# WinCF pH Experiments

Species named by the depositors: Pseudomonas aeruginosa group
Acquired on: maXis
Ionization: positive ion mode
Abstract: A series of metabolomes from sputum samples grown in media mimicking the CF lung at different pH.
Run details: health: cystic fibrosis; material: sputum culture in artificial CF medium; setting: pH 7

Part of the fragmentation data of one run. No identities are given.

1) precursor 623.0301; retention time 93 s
623.037 = 100; 540.010 = 44; 477.984 = 22; 558.011 = 17; 197.091 = 16; 541.009 = 15; 589.700 = 15; 269.935 = 14;
395.985 = 14; 337.299 = 14

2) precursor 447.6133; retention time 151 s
136.061 = 100; 152.055 = 75; 232.081 = 51; 332.064 = 25; 50.925 = 19; 224.104 = 14; 445.691 = 14; 340.930 = 13;
421.178 = 13; 107.863 = 12

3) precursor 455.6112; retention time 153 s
152.056 = 100; 216.090 = 51; 153.060 = 34; 136.063 = 25; 279.197 = 16; 120.085 = 15; 434.176 = 15; 186.084 = 14;
356.197 = 14; 95.020 = 14

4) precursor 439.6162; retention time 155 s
136.062 = 100; 152.056 = 48; 216.085 = 16; 126.065 = 16; 161.060 = 12; 332.075 = 10; 413.261 = 7; 238.072 = 7;
367.190 = 7; 323.090 = 6

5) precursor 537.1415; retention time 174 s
241.039 = 100; 223.027 = 89; 205.017 = 49; 371.084 = 40; 259.048 = 37; 372.086 = 28; 224.031 = 22; 389.089 = 14;
390.090 = 9; 342.183 = 9

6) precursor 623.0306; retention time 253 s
623.036 = 100; 540.003 = 50; 136.080 = 28; 477.988 = 27; 102.060 = 27; 392.059 = 27; 558.021 = 23; 437.192 = 23;
120.051 = 22; 411.013 = 22

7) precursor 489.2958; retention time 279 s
489.299 = 100; 470.290 = 62; 413.264 = 54; 454.285 = 39; 232.977 = 27; 245.172 = 25; 212.128 = 24; 188.072 = 24;
212.939 = 24; 351.035 = 22

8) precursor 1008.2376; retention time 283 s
430.294 = 100; 448.303 = 66; 412.283 = 64; 466.314 = 57; 431.295 = 24; 413.287 = 19; 488.314 = 19; 449.314 = 17;
468.412 = 15; 412.368 = 12

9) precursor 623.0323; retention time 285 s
623.033 = 100; 437.189 = 55; 478.001 = 36; 455.979 = 33; 539.997 = 29; 452.993 = 27; 415.978 = 26; 102.056 = 25;
147.103 = 25; 540.389 = 25

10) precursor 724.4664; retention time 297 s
437.193 = 100; 438.200 = 21; 413.010 = 13; 115.071 = 12; 346.906 = 11; 476.925 = 11; 602.298 = 11; 647.526 = 11;
300.163 = 11; 393.134 = 11

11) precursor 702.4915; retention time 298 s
288.288 = 100; 289.291 = 39; 184.072 = 30; 286.283 = 18; 181.024 = 15; 129.145 = 14; 388.128 = 13; 359.001 = 13;
438.157 = 12; 518.236 = 12

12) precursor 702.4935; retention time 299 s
288.289 = 100; 184.074 = 30; 120.082 = 17; 289.289 = 16; 288.325 = 11; 110.064 = 10; 437.192 = 9; 44.960 = 9;
285.137 = 9; 129.131 = 9

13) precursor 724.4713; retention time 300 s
437.192 = 100; 438.193 = 25; 372.910 = 15; 329.362 = 15; 458.735 = 15; 175.036 = 13; 104.075 = 13; 367.205 = 13;
647.533 = 12; 413.677 = 12

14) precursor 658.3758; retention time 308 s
244.170 = 100; 244.264 = 37; 316.277 = 16; 245.173 = 14; 334.298 = 13; 108.045 = 13; 242.125 = 13; 195.004 = 12;
388.916 = 11; 437.211 = 11

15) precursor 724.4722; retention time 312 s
437.194 = 100; 438.197 = 34; 439.206 = 13; 438.258 = 10; 128.083 = 8; 436.831 = 7; 303.222 = 7; 289.281 = 7;
345.349 = 7; 303.115 = 6

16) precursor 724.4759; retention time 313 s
437.193 = 100; 438.193 = 31; 439.197 = 13; 169.141 = 8; 184.073 = 6; 438.086 = 6; 558.969 = 6; 319.002 = 6;
407.960 = 6; 251.960 = 5

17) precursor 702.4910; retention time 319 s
288.290 = 100; 184.073 = 42; 289.292 = 20; 286.272 = 5; 185.071 = 4; 334.272 = 4; 186.080 = 3; 438.207 = 3;
288.248 = 3

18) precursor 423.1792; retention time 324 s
142.938 = 100; 144.939 = 19; 179.099 = 13; 196.025 = 13; 321.228 = 12; 124.037 = 11; 217.131 = 11; 183.103 = 10;
341.195 = 10; 171.145 = 10

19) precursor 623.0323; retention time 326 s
623.037 = 100; 310.275 = 71; 540.008 = 60; 305.209 = 32; 325.231 = 26; 437.188 = 26; 335.222 = 24; 299.186 = 23;
161.141 = 23; 271.005 = 22

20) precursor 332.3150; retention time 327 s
270.279 = 100; 332.311 = 56; 156.039 = 24; 147.115 = 22; 157.034 = 21; 112.084 = 20; 224.277 = 19; 100.077 = 18;
262.261 = 18; 148.112 = 17

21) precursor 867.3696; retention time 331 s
453.167 = 100; 454.171 = 29; 437.187 = 11; 455.167 = 9; 652.202 = 7; 436.146 = 7; 679.022 = 7; 276.874 = 6;
138.914 = 6; 489.373 = 6

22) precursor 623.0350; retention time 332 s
623.033 = 100; 437.197 = 61; 438.197 = 60; 540.010 = 51; 477.993 = 46; 317.328 = 34; 620.633 = 32; 184.070 = 28;
229.095 = 28; 131.002 = 28

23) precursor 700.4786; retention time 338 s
184.074 = 100; 286.272 = 66; 287.281 = 28; 269.269 = 17; 289.289 = 17; 437.193 = 14; 119.085 = 13; 415.217 = 12;
268.261 = 12; 182.931 = 10

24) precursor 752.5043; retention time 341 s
437.194 = 100; 438.195 = 31; 338.303 = 18; 160.085 = 15; 272.040 = 11; 342.363 = 10; 375.171 = 9; 397.068 = 9;
363.232 = 9; 439.177 = 9

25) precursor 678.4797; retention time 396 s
184.072 = 100; 177.111 = 46; 291.227 = 35; 133.086 = 19; 375.456 = 18; 221.138 = 18; 247.211 = 17; 319.129 = 15;
520.257 = 15; 284.943 = 14

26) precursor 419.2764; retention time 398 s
419.276 = 100; 302.148 = 20; 199.089 = 17; 246.793 = 17; 417.239 = 16; 109.066 = 15; 121.062 = 15; 362.229 = 14;
105.070 = 14; 131.002 = 14

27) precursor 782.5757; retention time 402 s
184.072 = 100; 341.303 = 73; 482.325 = 42; 342.306 = 15; 483.324 = 15; 782.565 = 14; 185.080 = 11; 464.318 = 11;
505.297 = 7; 341.180 = 7

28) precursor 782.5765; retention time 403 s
184.074 = 100; 482.324 = 45; 341.309 = 42; 483.324 = 12; 186.074 = 10; 341.371 = 9; 464.315 = 9; 91.057 = 8;
130.833 = 7; 465.314 = 7

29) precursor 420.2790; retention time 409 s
420.279 = 100; 293.136 = 43; 163.021 = 20; 333.171 = 19; 173.103 = 16; 183.103 = 15; 94.068 = 13; 250.986 = 13;
241.034 = 13; 245.275 = 13

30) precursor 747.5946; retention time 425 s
184.074 = 100; 185.074 = 18; 605.550 = 11; 647.545 = 10; 464.356 = 7; 604.523 = 7; 97.097 = 7; 304.195 = 6;
603.532 = 6; 284.115 = 6

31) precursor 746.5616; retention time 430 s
184.073 = 100; 133.085 = 27; 177.110 = 20; 603.533 = 15; 117.089 = 13; 185.074 = 13; 221.141 = 12; 271.257 = 12;
183.209 = 10; 605.547 = 10

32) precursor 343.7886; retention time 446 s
282.280 = 100; 184.075 = 31; 264.262 = 28; 282.321 = 28; 254.154 = 27; 286.306 = 20; 158.159 = 19; 283.288 = 19;
223.183 = 18; 341.255 = 17

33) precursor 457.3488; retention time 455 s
457.348 = 100; 184.073 = 25; 378.312 = 20; 382.340 = 16; 392.333 = 14; 455.434 = 11; 168.116 = 10; 303.225 = 10;
104.108 = 10; 294.303 = 10

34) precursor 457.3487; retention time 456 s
457.349 = 100; 438.341 = 17; 392.331 = 13; 440.322 = 12; 383.354 = 11; 184.904 = 10; 189.027 = 10; 156.079 = 10;
114.090 = 9; 145.075 = 9

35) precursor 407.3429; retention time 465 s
407.344 = 100; 184.073 = 52; 264.272 = 17; 254.260 = 10; 372.133 = 9; 129.098 = 8; 353.192 = 8; 139.133 = 7;
217.105 = 7; 393.237 = 7

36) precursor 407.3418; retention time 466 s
407.343 = 100; 184.074 = 16; 264.271 = 10; 125.000 = 8; 119.087 = 8; 149.006 = 7; 371.193 = 5; 195.088 = 5;
324.244 = 4; 243.089 = 4

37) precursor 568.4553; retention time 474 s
298.309 = 100; 568.460 = 53; 197.080 = 26; 297.168 = 25; 299.315 = 23; 524.209 = 19; 130.091 = 19; 413.310 = 17;
155.012 = 16; 169.087 = 16

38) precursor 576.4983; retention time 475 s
576.497 = 100; 298.312 = 63; 299.312 = 41; 305.211 = 32; 219.173 = 27; 249.147 = 27; 131.072 = 19; 104.109 = 15;
220.182 = 15; 205.123 = 15

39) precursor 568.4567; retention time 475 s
298.311 = 100; 568.461 = 80; 299.313 = 43; 297.175 = 19; 169.109 = 13; 115.078 = 12; 169.085 = 12; 348.262 = 11;
529.333 = 11; 300.797 = 11

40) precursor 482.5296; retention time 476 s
482.527 = 100; 109.105 = 23; 254.285 = 20; 256.206 = 13; 147.120 = 13; 286.283 = 12; 289.217 = 12; 240.273 = 12;
286.315 = 12; 255.283 = 11

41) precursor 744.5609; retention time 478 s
184.074 = 100; 605.550 = 11; 603.535 = 11; 601.514 = 10; 185.074 = 6; 164.007 = 6; 138.933 = 4; 419.312 = 4;
339.292 = 4; 167.150 = 4

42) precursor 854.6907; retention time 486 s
184.073 = 100; 854.694 = 11; 204.083 = 11; 366.133 = 11; 115.146 = 8; 101.068 = 8; 367.140 = 7; 186.071 = 7;
590.319 = 7; 125.002 = 7

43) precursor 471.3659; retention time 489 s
471.367 = 100; 184.071 = 9; 369.254 = 7; 248.166 = 7; 390.302 = 7; 303.288 = 7; 157.012 = 6; 189.025 = 6;
369.331 = 6; 114.056 = 6

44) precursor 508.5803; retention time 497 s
508.582 = 100; 154.123 = 20; 462.424 = 19; 480.463 = 18; 229.197 = 16; 125.115 = 15; 91.055 = 15; 228.193 = 15;
264.272 = 15; 141.088 = 14

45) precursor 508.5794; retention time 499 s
508.582 = 100; 479.453 = 43; 284.292 = 22; 230.228 = 16; 228.192 = 15; 186.079 = 11; 204.198 = 11; 463.427 = 11;
256.260 = 10; 403.276 = 10

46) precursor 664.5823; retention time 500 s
381.297 = 100; 382.302 = 31; 306.286 = 10; 307.218 = 9; 305.248 = 9; 184.074 = 9; 339.225 = 9; 523.469 = 8;
661.507 = 8; 383.309 = 8

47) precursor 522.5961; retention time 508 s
522.597 = 100; 164.929 = 16; 95.086 = 14; 507.487 = 12; 493.466 = 11; 256.267 = 11; 112.109 = 11; 154.133 = 11;
453.378 = 11; 520.411 = 10

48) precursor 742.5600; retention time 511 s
184.073 = 100; 603.531 = 15; 740.557 = 12; 604.537 = 10; 682.474 = 10; 559.495 = 10; 605.556 = 9; 111.135 = 8;
601.521 = 7; 111.112 = 7

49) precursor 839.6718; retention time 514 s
184.072 = 100; 837.683 = 13; 780.588 = 13; 60.893 = 11; 447.448 = 11; 487.349 = 9; 84.865 = 8; 459.269 = 8;
496.413 = 8; 405.295 = 8

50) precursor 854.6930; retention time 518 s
184.073 = 100; 185.076 = 13; 854.693 = 8; 146.984 = 6; 851.671 = 6; 397.351 = 6; 477.308 = 6; 467.247 = 5;
648.648 = 5; 339.277 = 5

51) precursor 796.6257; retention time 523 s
184.073 = 100; 395.309 = 11; 796.617 = 11; 186.076 = 10; 602.574 = 9; 735.442 = 8; 794.608 = 7; 653.539 = 7;
103.907 = 7; 368.307 = 6

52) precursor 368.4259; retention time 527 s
368.425 = 100; 109.102 = 17; 88.897 = 13; 95.084 = 11; 137.138 = 11; 324.332 = 10; 123.134 = 10; 227.210 = 9;
133.101 = 9; 152.153 = 9

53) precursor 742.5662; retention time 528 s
184.073 = 100; 603.528 = 21; 742.570 = 11; 146.980 = 10; 164.008 = 10; 185.080 = 10; 605.548 = 10; 683.497 = 9;
125.002 = 7; 537.532 = 7

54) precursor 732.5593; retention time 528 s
184.073 = 100; 339.291 = 18; 185.073 = 12; 589.545 = 12; 392.296 = 10; 340.149 = 9; 135.115 = 8; 341.311 = 8;
111.968 = 8; 251.235 = 7

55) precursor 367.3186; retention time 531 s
109.097 = 100; 232.175 = 71; 137.061 = 68; 324.326 = 68; 111.043 = 66; 186.137 = 66; 352.348 = 66; 111.114 = 64;
219.230 = 61; 251.125 = 61

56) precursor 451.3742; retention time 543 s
451.372 = 100; 226.252 = 59; 258.278 = 44; 436.486 = 44; 254.281 = 44; 230.245 = 34; 213.014 = 33; 109.066 = 31;
202.210 = 30; 286.306 = 28

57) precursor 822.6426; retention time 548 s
184.073 = 100; 482.529 = 45; 483.531 = 24; 185.077 = 8; 410.473 = 7; 766.580 = 6; 484.535 = 6; 162.129 = 5;
522.593 = 5; 766.511 = 5

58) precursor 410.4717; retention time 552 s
410.471 = 100; 184.073 = 11; 242.277 = 7; 188.233 = 6; 141.166 = 6; 158.188 = 6; 186.230 = 5; 284.299 = 5;
214.262 = 5; 287.061 = 5

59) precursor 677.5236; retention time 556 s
536.501 = 100; 538.518 = 36; 537.503 = 30; 539.522 = 23; 537.566 = 16; 675.596 = 14; 125.129 = 13; 575.467 = 12;
537.615 = 12; 675.498 = 12

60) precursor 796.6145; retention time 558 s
184.072 = 100; 185.076 = 15; 522.606 = 10; 794.586 = 10; 653.558 = 9; 590.587 = 8; 796.620 = 8; 739.462 = 8;
659.602 = 8; 88.120 = 7

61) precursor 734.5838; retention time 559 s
184.073 = 100; 185.074 = 17; 522.599 = 14; 184.109 = 12; 590.496 = 11; 186.074 = 9; 489.835 = 9; 575.514 = 9;
554.500 = 9; 592.571 = 8

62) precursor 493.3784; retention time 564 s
405.325 = 100; 433.321 = 97; 451.326 = 62; 452.327 = 56; 406.326 = 55; 434.326 = 41; 254.284 = 21; 453.344 = 15;
491.394 = 12; 405.159 = 10

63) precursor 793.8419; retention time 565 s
184.073 = 100; 454.497 = 38; 441.296 = 17; 455.499 = 15; 185.076 = 12; 522.598 = 8; 442.303 = 7; 790.629 = 7;
523.605 = 6; 606.542 = 6

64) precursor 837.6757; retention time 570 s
184.073 = 100; 523.598 = 38; 522.593 = 37; 482.525 = 27; 778.616 = 21; 421.338 = 20; 524.589 = 19; 419.301 = 19;
441.290 = 18; 577.521 = 15

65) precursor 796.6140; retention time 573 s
184.073 = 100; 522.603 = 20; 185.076 = 17; 212.194 = 14; 794.581 = 13; 439.519 = 13; 738.447 = 13; 482.525 = 11;
353.389 = 11; 602.578 = 11

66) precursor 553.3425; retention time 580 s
497.279 = 100; 498.283 = 31; 550.624 = 20; 551.631 = 11; 499.292 = 10; 441.219 = 10; 254.286 = 7; 442.226 = 6;
550.410 = 5; 500.298 = 5

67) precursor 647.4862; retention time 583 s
647.485 = 100; 167.098 = 29; 644.587 = 27; 335.216 = 25; 363.171 = 24; 264.267 = 23; 166.098 = 22; 438.504 = 21;
609.640 = 21; 133.086 = 20

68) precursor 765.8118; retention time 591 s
184.073 = 100; 480.515 = 90; 481.515 = 30; 286.180 = 17; 164.006 = 15; 482.517 = 12; 185.072 = 11; 522.598 = 11;
186.078 = 10; 109.105 = 8

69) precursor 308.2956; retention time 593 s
308.294 = 100; 125.062 = 13; 96.046 = 12; 122.101 = 12; 109.054 = 12; 138.096 = 11; 181.113 = 10; 255.132 = 9;
214.142 = 9; 268.290 = 9

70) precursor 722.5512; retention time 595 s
184.073 = 100; 722.552 = 58; 185.077 = 20; 287.303 = 15; 415.304 = 11; 287.246 = 11; 482.519 = 11; 720.604 = 11;
522.599 = 11; 480.528 = 10

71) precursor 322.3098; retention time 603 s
322.311 = 100; 110.060 = 11; 229.113 = 6; 97.068 = 6; 205.194 = 5; 161.050 = 5; 187.125 = 5; 280.119 = 5;
320.150 = 5; 288.032 = 5

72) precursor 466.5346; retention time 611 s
466.530 = 100; 464.525 = 35; 240.259 = 17; 226.251 = 16; 435.471 = 15; 220.079 = 14; 198.226 = 14; 211.064 = 13;
250.253 = 12; 268.296 = 12

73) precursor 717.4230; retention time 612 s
497.280 = 100; 184.072 = 61; 498.283 = 43; 717.425 = 38; 575.505 = 20; 499.281 = 12; 264.267 = 11; 576.496 = 11;
184.948 = 10; 441.215 = 10

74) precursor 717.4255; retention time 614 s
184.075 = 100; 498.283 = 70; 497.283 = 68; 265.247 = 24; 177.109 = 24; 499.301 = 23; 575.498 = 22; 576.507 = 18;
193.158 = 16; 184.030 = 15

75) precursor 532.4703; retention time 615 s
532.471 = 100; 530.370 = 17; 70.079 = 13; 122.075 = 12; 500.318 = 12; 193.075 = 11; 183.063 = 11; 284.294 = 11;
363.289 = 11; 486.415 = 10

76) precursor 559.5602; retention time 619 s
559.558 = 100; 299.309 = 51; 493.558 = 39; 557.431 = 39; 220.163 = 36; 241.272 = 36; 137.135 = 35; 557.494 = 34;
557.580 = 34; 271.285 = 33

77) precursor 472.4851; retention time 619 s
472.486 = 100; 470.368 = 27; 469.558 = 22; 470.430 = 22; 121.068 = 18; 273.293 = 16; 369.757 = 16; 382.280 = 16;
124.041 = 15; 114.092 = 15

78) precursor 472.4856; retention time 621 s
472.486 = 100; 470.522 = 17; 470.370 = 15; 123.118 = 14; 307.188 = 11; 97.064 = 10; 226.252 = 10; 356.302 = 10;
255.290 = 9; 268.312 = 9

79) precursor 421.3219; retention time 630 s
421.323 = 100; 135.118 = 31; 211.081 = 20; 403.322 = 15; 84.869 = 14; 133.104 = 14; 164.163 = 14; 255.132 = 14;
149.092 = 13; 186.126 = 13

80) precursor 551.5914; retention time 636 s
264.268 = 100; 252.268 = 30; 282.279 = 16; 270.282 = 13; 254.279 = 12; 311.296 = 9; 518.491 = 7; 549.614 = 7;
282.320 = 6; 298.307 = 6

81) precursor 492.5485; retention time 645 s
492.547 = 100; 284.295 = 34; 111.119 = 18; 282.318 = 17; 149.137 = 17; 411.304 = 17; 125.064 = 16; 270.313 = 16;
165.111 = 16; 256.270 = 16

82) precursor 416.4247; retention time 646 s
416.424 = 100; 371.242 = 16; 259.144 = 11; 107.086 = 10; 149.081 = 10; 414.336 = 9; 129.104 = 9; 369.265 = 9;
375.205 = 9; 235.167 = 9

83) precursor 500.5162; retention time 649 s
500.516 = 100; 497.547 = 27; 425.140 = 16; 167.071 = 15; 132.100 = 14; 175.109 = 14; 268.312 = 14; 498.565 = 14;
494.708 = 13; 148.112 = 13

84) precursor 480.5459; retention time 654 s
480.546 = 100; 254.283 = 13; 256.262 = 7; 286.306 = 6; 464.510 = 6; 282.312 = 5; 258.277 = 5; 198.220 = 4;
449.474 = 4; 478.532 = 4

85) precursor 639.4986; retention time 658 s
639.498 = 100; 264.266 = 21; 283.264 = 17; 133.085 = 15; 483.534 = 15; 482.526 = 14; 255.237 = 13; 339.297 = 13;
286.311 = 13; 323.363 = 13

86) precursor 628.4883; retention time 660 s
560.500 = 100; 561.502 = 49; 560.572 = 11; 541.447 = 7; 141.126 = 7; 239.101 = 7; 341.315 = 7; 389.340 = 7;
225.183 = 7; 425.411 = 7

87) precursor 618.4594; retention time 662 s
560.503 = 100; 562.510 = 15; 561.503 = 14; 247.210 = 11; 280.264 = 11; 215.140 = 9; 223.132 = 9; 602.591 = 9;
518.264 = 8; 209.113 = 8

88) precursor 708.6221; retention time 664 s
607.487 = 100; 663.560 = 54; 608.489 = 50; 664.563 = 40; 551.415 = 36; 552.421 = 19; 495.350 = 17; 663.635 = 13;
609.490 = 13; 185.090 = 10

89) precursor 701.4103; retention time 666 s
701.411 = 100; 685.435 = 44; 149.138 = 32; 686.452 = 31; 184.075 = 14; 699.439 = 13; 323.181 = 12; 339.319 = 12;
340.289 = 12; 519.892 = 11

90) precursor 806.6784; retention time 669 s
144.135 = 100; 141.123 = 36; 143.105 = 25; 142.121 = 21; 184.098 = 20; 147.113 = 19; 148.111 = 19; 144.100 = 15;
265.311 = 15; 749.620 = 15

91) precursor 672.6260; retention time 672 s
672.632 = 100; 264.266 = 19; 213.070 = 14; 274.159 = 13; 373.157 = 13; 376.285 = 12; 613.494 = 12; 301.208 = 12;
343.264 = 12; 404.364 = 11

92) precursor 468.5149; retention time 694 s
466.536 = 100; 468.515 = 71; 226.251 = 13; 450.502 = 12; 240.269 = 9; 254.287 = 9; 451.520 = 7; 268.302 = 6;
258.283 = 6; 255.291 = 5

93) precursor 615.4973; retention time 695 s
615.495 = 100; 482.312 = 12; 613.615 = 11; 313.271 = 11; 360.296 = 10; 613.566 = 10; 161.088 = 9; 426.356 = 9;
148.108 = 9; 291.228 = 9

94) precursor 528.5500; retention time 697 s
528.548 = 100; 254.281 = 29; 526.535 = 26; 282.324 = 22; 525.422 = 20; 509.555 = 20; 322.359 = 19; 526.301 = 19;
508.523 = 17; 508.552 = 16

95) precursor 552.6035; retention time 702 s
282.313 = 100; 254.283 = 73; 552.608 = 69; 510.560 = 58; 284.294 = 44; 492.548 = 40; 494.557 = 37; 268.315 = 36;
550.627 = 32; 252.270 = 28

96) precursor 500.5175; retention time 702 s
497.573 = 100; 498.564 = 39; 500.518 = 38; 269.290 = 13; 479.541 = 12; 123.041 = 12; 288.315 = 12; 97.992 = 12;
297.031 = 12; 129.984 = 12

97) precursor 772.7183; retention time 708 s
494.565 = 100; 495.572 = 35; 184.075 = 17; 264.263 = 10; 181.118 = 9; 641.503 = 9; 642.543 = 8; 177.120 = 8;
574.563 = 8; 494.435 = 8

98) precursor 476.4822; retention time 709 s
476.483 = 100; 179.150 = 22; 431.213 = 18; 275.135 = 16; 457.937 = 16; 293.251 = 15; 474.511 = 15; 464.974 = 15;
337.173 = 14; 111.095 = 14

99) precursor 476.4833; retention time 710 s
476.483 = 100; 429.291 = 19; 423.258 = 17; 256.297 = 16; 284.299 = 14; 429.340 = 13; 158.205 = 13; 185.064 = 13;
233.111 = 13; 280.311 = 13

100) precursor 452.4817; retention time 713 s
452.482 = 100; 228.233 = 8; 256.261 = 6; 124.085 = 4; 229.237 = 4; 97.103 = 3; 247.247 = 3; 113.071 = 3;
312.057 = 3; 145.030 = 3
